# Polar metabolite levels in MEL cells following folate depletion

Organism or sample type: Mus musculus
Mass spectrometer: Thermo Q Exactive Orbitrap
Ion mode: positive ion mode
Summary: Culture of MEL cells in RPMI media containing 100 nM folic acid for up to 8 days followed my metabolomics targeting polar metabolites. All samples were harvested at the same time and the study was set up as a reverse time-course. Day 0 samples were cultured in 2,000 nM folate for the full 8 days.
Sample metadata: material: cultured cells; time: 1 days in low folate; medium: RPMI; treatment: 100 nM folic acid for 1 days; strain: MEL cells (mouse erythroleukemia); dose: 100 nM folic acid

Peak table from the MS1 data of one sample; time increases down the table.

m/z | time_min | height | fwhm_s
401.214 | 8.58 | 4.3e5 | 16
405.197 | 8.58 | 2.5e5 | 8
375.198 | 8.58 | 2.3e5 | 18
395.159 | 8.58 | 2.3e5 | 7
336.326 | 8.58 | 6.2e4 | 67
258.044 | 8.60 | 6.4e5 | 7
260.171 | 8.60 | 5.1e5 | 9
350.101 | 8.60 | 3.7e5 | 9
286.076 | 8.60 | 3.1e5 | 6
246.073 | 8.60 | 3.1e5 | 9
285.083 | 8.60 | 2.5e5 | 9
147.076 | 8.60 | 2.4e5 | 16
137.046 | 8.60 | 2.3e5 | 16
244.190 | 8.60 | 2.1e5 | 76
190.071 | 8.60 | 2.0e5 | 9
207.061 | 8.60 | 2.0e5 | 18
235.092 | 8.60 | 1.5e5 | 21
156.984 | 8.60 | 1.5e5 | 21
289.048 | 8.60 | 1.3e5 | 18
236.113 | 8.60 | 1.3e5 | 14
140.995 | 8.60 | 1.2e5 | 11
345.002 | 8.60 | 1.2e5 | 16
256.139 | 8.60 | 1.1e5 | 7
288.055 | 8.60 | 1.1e5 | 7
203.066 | 8.60 | 9.2e4 | 28
341.081 | 8.60 | 8.8e4 | 5
213.094 | 8.60 | 8.8e4 | 14
269.211 | 8.60 | 8.6e4 | 14
344.206 | 8.60 | 8.5e4 | 29
189.051 | 8.60 | 8.5e4 | 9
384.149 | 8.60 | 8.5e4 | 30
264.119 | 8.60 | 8.1e4 | 8
787.603 | 8.60 | 8.1e4 | 21
241.059 | 8.60 | 8.0e4 | 65
244.118 | 8.60 | 7.8e4 | 46
265.103 | 8.60 | 7.8e4 | 13
221.077 | 8.60 | 7.8e4 | 11
222.030 | 8.60 | 7.7e4 | 14
354.083 | 8.60 | 6.1e4 | 9
340.248 | 8.60 | 6.1e4 | 7
313.983 | 8.62 | 2.6e5 | 9
257.048 | 8.62 | 1.6e5 | 6
359.092 | 8.62 | 1.2e5 | 9
336.022 | 8.62 | 9.5e4 | 7
310.310 | 8.62 | 7.9e4 | 16
156.029 | 8.64 | 7.6e5 | 23
191.066 | 8.64 | 4.7e5 | 21
314.034 | 8.64 | 3.7e5 | 9
322.106 | 8.64 | 2.7e5 | 9
215.016 | 8.64 | 2.7e5 | 9
144.029 | 8.64 | 2.6e5 | 23
718.021 | 8.64 | 2.3e5 | 18
173.056 | 8.64 | 2.2e5 | 21
233.026 | 8.64 | 2.1e5 | 7
245.042 | 8.64 | 2.1e5 | 37
230.113 | 8.64 | 2.0e5 | 18
219.061 | 8.64 | 1.9e5 | 11
332.045 | 8.64 | 1.8e5 | 9
346.124 | 8.64 | 1.7e5 | 13
343.005 | 8.64 | 1.5e5 | 17
80.948 | 8.64 | 1.4e5 | 18
256.102 | 8.64 | 1.3e5 | 7
168.961 | 8.64 | 1.3e5 | 18
218.042 | 8.64 | 1.3e5 | 11
240.142 | 8.64 | 1.1e5 | 69
392.011 | 8.64 | 1.1e5 | 6
722.015 | 8.64 | 8.9e4 | 11
313.038 | 8.64 | 8.7e4 | 9
313.050 | 8.64 | 8.5e4 | 11
296.024 | 8.64 | 8.4e4 | 9
234.108 | 8.64 | 8.0e4 | 11
733.995 | 8.64 | 8.0e4 | 11
263.146 | 8.64 | 8.0e4 | 14
277.066 | 8.64 | 7.6e4 | 11
138.055 | 8.64 | 7.3e4 | 11
271.226 | 8.64 | 7.0e4 | 7
290.002 | 8.64 | 6.9e4 | 10
348.070 | 8.64 | 6.4e4 | 7
253.216 | 8.64 | 6.1e4 | 7
219.097 | 8.64 | 5.9e4 | 14
360.140 | 8.66 | 4.2e5 | 15
337.160 | 8.66 | 1.7e5 | 14
410.073 | 8.66 | 5.8e4 | 7
228.071 | 8.68 | 8.1e5 | 18
330.102 | 8.68 | 5.3e5 | 11
248.113 | 8.68 | 1.4e5 | 11
215.066 | 8.68 | 1.4e5 | 14
175.024 | 8.68 | 1.2e5 | 11
474.104 | 8.68 | 1.1e5 | 13
309.094 | 8.68 | 1.0e5 | 14
398.109 | 8.68 | 9.7e4 | 11
231.097 | 8.68 | 9.7e4 | 16
307.026 | 8.68 | 8.0e4 | 11
236.006 | 8.68 | 7.9e4 | 9
193.034 | 8.68 | 7.4e4 | 9
350.120 | 8.68 | 7.1e4 | 24
158.981 | 8.68 | 6.8e4 | 11
256.821 | 8.68 | 5.6e4 | 9
329.105 | 8.69 | 1.2e5 | 14
362.101 | 8.69 | 7.4e4 | 11
115.957 | 8.71 | 1.8e5 | 18
226.055 | 8.71 | 1.6e5 | 14
714.027 | 8.71 | 1.1e5 | 14
154.980 | 8.71 | 6.8e4 | 14
314.084 | 8.71 | 6.4e4 | 9
163.071 | 8.71 | 5.8e4 | 9
181.037 | 8.75 | 4.9e5 | 23
301.074 | 8.75 | 3.8e5 | 14
269.976 | 8.75 | 2.0e5 | 12
380.048 | 8.75 | 1.3e5 | 11
118.050 | 8.75 | 9.8e4 | 14
341.044 | 8.75 | 9.3e4 | 11
176.055 | 8.75 | 8.4e4 | 11
129.018 | 8.75 | 7.2e4 | 11
735.991 | 8.75 | 7.1e4 | 9
408.079 | 8.75 | 6.8e4 | 11
304.067 | 8.75 | 6.4e4 | 7
414.177 | 8.75 | 5.8e4 | 11
349.117 | 8.79 | 5.6e5 | 18
710.070 | 8.79 | 4.4e5 | 20
718.057 | 8.79 | 3.8e5 | 18
122.027 | 8.79 | 3.4e5 | 20
332.146 | 8.79 | 3.3e5 | 13
79.450 | 8.79 | 3.1e5 | 20
181.090 | 8.79 | 2.4e5 | 16
452.045 | 8.79 | 1.5e5 | 10
445.053 | 8.79 | 1.2e5 | 5
466.057 | 8.79 | 1.1e5 | 9
465.060 | 8.79 | 9.9e4 | 5
347.953 | 8.79 | 6.5e4 | 7
517.042 | 8.79 | 5.9e4 | 7
458.223 | 8.79 | 5.8e4 | 5
415.211 | 8.79 | 5.7e4 | 53
397.044 | 8.81 | 1.3e5 | 6
148.060 | 8.83 | 8.4e5 | 20
292.102 | 8.83 | 5.2e5 | 16
162.076 | 8.83 | 5.1e5 | 18
552.059 | 8.83 | 4.7e5 | 18
111.008 | 8.83 | 3.9e5 | 23
144.066 | 8.83 | 3.4e5 | 16
609.056 | 8.83 | 3.2e5 | 9
330.139 | 8.83 | 2.7e5 | 11
147.029 | 8.83 | 2.1e5 | 11
79.006 | 8.83 | 1.9e5 | 16
447.051 | 8.83 | 1.5e5 | 6
443.168 | 8.83 | 1.5e5 | 14
378.055 | 8.83 | 1.5e5 | 3
337.050 | 8.83 | 1.4e5 | 11
318.052 | 8.83 | 1.3e5 | 9
388.079 | 8.83 | 1.3e5 | 7
109.028 | 8.83 | 1.3e5 | 9
419.552 | 8.83 | 9.0e4 | 6
333.087 | 8.83 | 8.1e4 | 7
430.229 | 8.83 | 7.9e4 | 5
127.039 | 8.86 | 6.1e5 | 14
503.050 | 8.86 | 5.7e5 | 10
85.028 | 8.86 | 5.5e5 | 14
121.069 | 8.86 | 5.5e5 | 11
333.569 | 8.86 | 5.0e5 | 8
258.156 | 8.86 | 3.9e5 | 9
224.093 | 8.86 | 3.8e5 | 16
607.058 | 8.86 | 3.6e5 | 16
289.041 | 8.86 | 3.6e5 | 16
258.148 | 8.86 | 3.4e5 | 6
258.068 | 8.86 | 3.2e5 | 3
78.784 | 8.86 | 1.5e5 | 14
332.033 | 8.86 | 1.3e5 | 14
74.060 | 8.90 | 8.1e5 | 11
258.071 | 8.90 | 6.6e5 | 9
339.344 | 8.90 | 5.1e5 | 14
495.062 | 8.90 | 4.9e5 | 6
395.047 | 8.90 | 4.3e5 | 15
344.041 | 8.90 | 4.3e5 | 17
163.060 | 8.90 | 4.2e5 | 14
79.229 | 8.90 | 4.2e5 | 20
316.055 | 8.90 | 3.6e5 | 16
260.040 | 8.90 | 3.3e5 | 9
284.113 | 8.90 | 2.9e5 | 16
79.228 | 8.90 | 2.8e5 | 20
383.115 | 8.90 | 2.4e5 | 9
518.038 | 8.90 | 2.2e5 | 14
389.056 | 8.92 | 3.9e5 | 16
71.073 | 8.94 | 7.5e5 | 9
164.091 | 8.94 | 5.9e5 | 11
178.059 | 8.94 | 4.7e5 | 14
605.061 | 8.94 | 4.4e5 | 16
447.050 | 8.94 | 4.2e5 | 7
79.007 | 8.94 | 3.8e5 | 20
261.174 | 8.96 | 5.7e5 | 16
304.586 | 8.98 | 7.6e5 | 6
768.120 | 8.98 | 7.3e5 | 16
397.646 | 8.98 | 6.2e5 | 9
277.084 | 8.98 | 5.7e5 | 10
522.202 | 8.98 | 5.4e5 | 6
133.062 | 8.98 | 5.1e5 | 11
383.399 | 8.98 | 4.8e5 | 4
166.062 | 8.98 | 4.4e5 | 16
414.064 | 8.98 | 4.2e5 | 12
422.050 | 8.98 | 3.7e5 | 9
91.743 | 8.98 | 3.1e5 | 11
270.110 | 8.98 | 2.8e5 | 4
344.072 | 9.00 | 7.3e5 | 9
396.157 | 9.00 | 5.2e5 | 6
260.045 | 9.00 | 4.0e5 | 11
549.137 | 9.00 | 3.4e5 | 7
494.100 | 9.00 | 8.4e4 | 11
132.060 | 9.01 | 7.0e5 | 14
258.075 | 9.01 | 6.0e5 | 10
343.153 | 9.01 | 5.5e5 | 8
469.198 | 9.01 | 4.8e5 | 6
256.196 | 9.01 | 4.7e5 | 11
524.136 | 9.01 | 4.3e5 | 7
457.125 | 9.01 | 2.4e5 | 14
491.179 | 9.01 | 1.7e5 | 5
364.089 | 9.03 | 3.7e5 | 9
468.141 | 9.03 | 3.2e5 | 6
292.156 | 9.03 | 2.1e5 | 7
405.209 | 9.05 | 6.2e5 | 12
135.095 | 9.05 | 5.6e5 | 16
386.168 | 9.05 | 4.6e5 | 7
276.195 | 9.05 | 4.0e5 | 32
141.139 | 9.05 | 2.3e5 | 16
420.318 | 9.05 | 2.2e5 | 6
258.058 | 9.05 | 2.1e5 | 5
144.066 | 9.05 | 2.1e5 | 14
339.344 | 9.05 | 1.9e5 | 8
258.186 | 9.05 | 1.8e5 | 5
420.331 | 9.05 | 1.4e5 | 7
436.342 | 9.07 | 1.2e5 | 20
89.107 | 9.09 | 5.0e5 | 18
184.181 | 9.09 | 4.7e5 | 27
202.180 | 9.09 | 4.1e5 | 32
83.060 | 9.09 | 3.5e5 | 11
234.076 | 9.09 | 2.5e5 | 16
258.156 | 9.09 | 2.5e5 | 3
132.102 | 9.09 | 2.2e5 | 34
214.180 | 9.09 | 2.0e5 | 20
87.092 | 9.09 | 1.6e5 | 16
427.389 | 9.09 | 1.2e5 | 5
488.358 | 9.09 | 1.2e5 | 7
333.086 | 9.09 | 8.6e4 | 7
400.255 | 9.09 | 8.3e4 | 9
307.133 | 9.09 | 6.8e4 | 7
232.042 | 9.13 | 5.5e5 | 11
383.399 | 9.13 | 4.1e5 | 13
180.087 | 9.13 | 2.8e5 | 14
273.253 | 9.13 | 1.8e5 | 18
390.114 | 9.13 | 1.4e5 | 14
186.149 | 9.13 | 1.3e5 | 9
391.101 | 9.13 | 1.3e5 | 7
398.110 | 9.13 | 1.0e5 | 14
406.212 | 9.13 | 1.0e5 | 9
348.575 | 9.13 | 1.0e5 | 5
383.116 | 9.13 | 7.8e4 | 7
214.032 | 9.17 | 4.9e5 | 11
378.150 | 9.17 | 4.2e5 | 13
370.052 | 9.17 | 4.2e5 | 11
190.107 | 9.17 | 4.0e5 | 23
377.203 | 9.17 | 3.6e5 | 8
206.048 | 9.17 | 3.0e5 | 9
284.196 | 9.17 | 2.8e5 | 17
172.116 | 9.17 | 2.6e5 | 32
289.114 | 9.17 | 1.6e5 | 11
258.248 | 9.17 | 1.5e5 | 6
309.129 | 9.17 | 1.4e5 | 8
342.073 | 9.17 | 9.2e4 | 9
330.263 | 9.17 | 8.5e4 | 7
371.326 | 9.17 | 6.5e4 | 11
376.128 | 9.18 | 4.8e5 | 13
426.047 | 9.18 | 1.6e5 | 10
307.026 | 9.18 | 1.4e5 | 11
170.058 | 9.20 | 3.6e5 | 11
194.118 | 9.20 | 2.9e5 | 23
253.103 | 9.20 | 2.4e5 | 15
188.176 | 9.20 | 1.8e5 | 11
284.079 | 9.20 | 1.8e5 | 16
353.120 | 9.20 | 1.5e5 | 15
465.106 | 9.20 | 1.4e5 | 9
258.224 | 9.20 | 1.2e5 | 5
469.070 | 9.20 | 1.2e5 | 14
470.261 | 9.20 | 9.5e4 | 11
372.238 | 9.20 | 9.3e4 | 11
352.321 | 9.20 | 8.9e4 | 7
392.033 | 9.20 | 8.8e4 | 8
347.192 | 9.20 | 7.9e4 | 7
321.094 | 9.20 | 7.8e4 | 10
428.275 | 9.20 | 7.3e4 | 11
399.187 | 9.20 | 6.8e4 | 11
288.119 | 9.20 | 6.7e4 | 7
283.140 | 9.20 | 6.5e4 | 7
358.233 | 9.20 | 6.3e4 | 7
316.284 | 9.20 | 6.1e4 | 5
266.115 | 9.22 | 7.5e4 | 14
209.077 | 9.24 | 4.3e5 | 27
172.133 | 9.24 | 3.2e5 | 23
123.040 | 9.24 | 3.0e5 | 16
190.035 | 9.24 | 2.4e5 | 30
102.128 | 9.24 | 2.3e5 | 20
226.180 | 9.24 | 2.2e5 | 20
189.123 | 9.24 | 2.0e5 | 14
208.045 | 9.24 | 1.9e5 | 20
146.045 | 9.24 | 1.8e5 | 11
694.125 | 9.24 | 1.7e5 | 11
339.264 | 9.24 | 1.6e5 | 15
690.112 | 9.24 | 1.5e5 | 9
75.100 | 9.24 | 1.3e5 | 30
431.383 | 9.24 | 1.3e5 | 15
239.149 | 9.24 | 1.1e5 | 11
313.143 | 9.24 | 1.1e5 | 18
350.121 | 9.24 | 1.0e5 | 11
304.161 | 9.24 | 8.5e4 | 11
409.183 | 9.24 | 8.4e4 | 14
344.227 | 9.24 | 8.3e4 | 9
257.974 | 9.24 | 8.2e4 | 9
269.211 | 9.24 | 7.7e4 | 5
438.379 | 9.24 | 7.6e4 | 20
415.042 | 9.24 | 7.1e4 | 25
432.237 | 9.24 | 6.5e4 | 9
399.144 | 9.24 | 5.9e4 | 11
400.243 | 9.24 | 5.8e4 | 9
384.050 | 9.24 | 5.8e4 | 5
384.548 | 9.26 | 1.2e5 | 9
324.217 | 9.26 | 7.7e4 | 11
136.062 | 9.28 | 6.9e5 | 23
374.130 | 9.28 | 5.9e5 | 10
320.090 | 9.28 | 5.1e5 | 19
130.159 | 9.28 | 3.7e5 | 32
225.072 | 9.28 | 3.6e5 | 36
428.036 | 9.28 | 3.4e5 | 11
159.149 | 9.28 | 3.3e5 | 20
235.634 | 9.28 | 3.3e5 | 14
154.044 | 9.28 | 2.8e5 | 23
97.991 | 9.28 | 2.6e5 | 16
358.164 | 9.28 | 2.5e5 | 10
195.123 | 9.28 | 2.0e5 | 18
330.139 | 9.28 | 1.8e5 | 15
233.113 | 9.28 | 1.7e5 | 9
309.048 | 9.28 | 1.5e5 | 14
364.135 | 9.28 | 1.5e5 | 30
186.196 | 9.28 | 1.3e5 | 14
175.043 | 9.28 | 1.3e5 | 11
387.152 | 9.28 | 1.1e5 | 9
675.607 | 9.28 | 1.0e5 | 9
277.199 | 9.28 | 9.0e4 | 13
341.101 | 9.28 | 8.6e4 | 7
462.182 | 9.28 | 8.1e4 | 11
280.162 | 9.28 | 7.9e4 | 9
297.084 | 9.28 | 7.1e4 | 11
529.062 | 9.28 | 6.6e4 | 7
290.268 | 9.28 | 6.3e4 | 9
367.150 | 9.28 | 6.1e4 | 9
335.063 | 9.28 | 5.6e4 | 7
524.057 | 9.30 | 1.8e5 | 11
336.140 | 9.30 | 7.1e4 | 9
542.068 | 9.32 | 6.9e5 | 11
147.028 | 9.32 | 6.2e5 | 18
278.032 | 9.32 | 3.8e5 | 18
73.901 | 9.32 | 2.7e5 | 14
293.145 | 9.32 | 2.3e5 | 10
296.043 | 9.32 | 2.1e5 | 18
152.032 | 9.32 | 1.8e5 | 9
244.165 | 9.32 | 1.7e5 | 9
702.070 | 9.32 | 1.7e5 | 11
265.139 | 9.32 | 1.1e5 | 11
395.049 | 9.32 | 1.0e5 | 7
314.054 | 9.32 | 9.8e4 | 9
526.432 | 9.32 | 9.6e4 | 7
272.171 | 9.32 | 9.3e4 | 11
429.136 | 9.32 | 9.1e4 | 11
424.363 | 9.32 | 9.1e4 | 7
311.269 | 9.32 | 8.9e4 | 7
289.248 | 9.32 | 8.8e4 | 11
331.093 | 9.32 | 8.5e4 | 14
366.064 | 9.32 | 7.7e4 | 5
386.174 | 9.32 | 7.4e4 | 7
297.058 | 9.32 | 7.2e4 | 9
362.119 | 9.32 | 7.0e4 | 7
286.103 | 9.32 | 6.9e4 | 7
274.257 | 9.32 | 6.6e4 | 7
394.353 | 9.32 | 6.4e4 | 7
460.269 | 9.32 | 6.4e4 | 18
388.253 | 9.32 | 5.8e4 | 7
441.131 | 9.32 | 5.7e4 | 7
442.128 | 9.34 | 2.2e5 | 8
298.039 | 9.36 | 5.8e5 | 8
185.032 | 9.36 | 5.0e5 | 11
848.132 | 9.36 | 4.4e5 | 14
348.140 | 9.36 | 3.7e5 | 16
214.986 | 9.36 | 3.2e5 | 9
256.013 | 9.36 | 2.9e5 | 8
130.043 | 9.36 | 2.9e5 | 16
297.042 | 9.36 | 1.9e5 | 8
315.127 | 9.36 | 1.4e5 | 7
344.206 | 9.36 | 9.2e4 | 7
350.326 | 9.36 | 8.2e4 | 7
277.066 | 9.36 | 7.6e4 | 7
281.061 | 9.37 | 4.4e5 | 10
385.171 | 9.37 | 2.0e5 | 16
147.030 | 9.39 | 8.1e5 | 7
131.047 | 9.39 | 7.0e5 | 14
